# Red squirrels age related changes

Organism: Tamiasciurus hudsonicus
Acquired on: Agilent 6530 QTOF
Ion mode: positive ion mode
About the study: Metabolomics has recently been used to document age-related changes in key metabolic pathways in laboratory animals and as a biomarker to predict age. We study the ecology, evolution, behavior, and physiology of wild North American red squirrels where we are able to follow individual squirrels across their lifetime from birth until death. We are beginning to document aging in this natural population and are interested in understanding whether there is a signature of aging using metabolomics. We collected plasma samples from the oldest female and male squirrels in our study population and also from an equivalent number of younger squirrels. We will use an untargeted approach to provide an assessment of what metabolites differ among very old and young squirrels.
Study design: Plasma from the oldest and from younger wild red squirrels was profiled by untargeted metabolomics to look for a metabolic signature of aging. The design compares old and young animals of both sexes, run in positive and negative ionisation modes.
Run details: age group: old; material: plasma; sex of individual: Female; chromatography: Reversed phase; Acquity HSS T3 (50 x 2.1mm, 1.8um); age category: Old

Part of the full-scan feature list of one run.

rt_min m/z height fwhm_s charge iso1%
15.70 143.961 6.4e3 37 - -
15.71 158.008 3.4e3 106 - -
15.72 294.141 4.9e3 5 2 45
15.72 251.128 7.4e3 6 1 17
15.72 265.151 3.7e3 4 - -
15.75 258.115 3.8e3 5 - -
15.76 261.655 5.1e3 5 2 41
15.77 225.148 3.3e3 17 - -
15.85 235.162 5.4e3 4 - -
15.87 253.657 8.0e3 9 2 38
15.87 524.316 9.1e3 10 1 32
15.92 126.977 8.6e3 369 1 18
15.92 359.199 4.1e3 5 - -
15.93 255.160 1.9e4 5 1 17
15.94 274.184 1.7e4 5 - -
15.94 272.187 6.8e3 5 - -
15.94 247.133 3.6e3 28 1 21
15.95 247.132 3.3e3 6 1 23
15.96 143.961 6.9e3 17 - -
16.00 309.078 3.7e3 26 - -
16.02 266.173 2.1e4 5 1 21
16.02 244.191 1.7e4 5 1 17
16.02 226.181 1.3e4 5 1 20
16.02 235.133 3.5e3 4 - -
16.07 209.117 1.0e4 6 - -
16.07 271.087 1.0e4 5 - -
16.07 223.134 7.8e3 7 - -
16.07 245.116 5.6e3 6 1 15
16.07 272.080 3.9e3 5 - -
16.07 524.317 3.3e3 9 - -
16.07 279.159 3.3e3 19 - -
16.07 143.964 6.0e3 3 - -
16.07 133.558 6.0e3 6 - -
16.09 263.163 7.5e3 9 - -
16.09 225.147 3.5e3 15 - -
16.12 325.167 3.4e3 12 1 22
16.14 207.137 4.1e3 9 - -
16.17 237.147 9.3e3 8 1 16
16.17 311.185 5.9e3 13 - -
16.17 379.211 4.6e3 6 - -
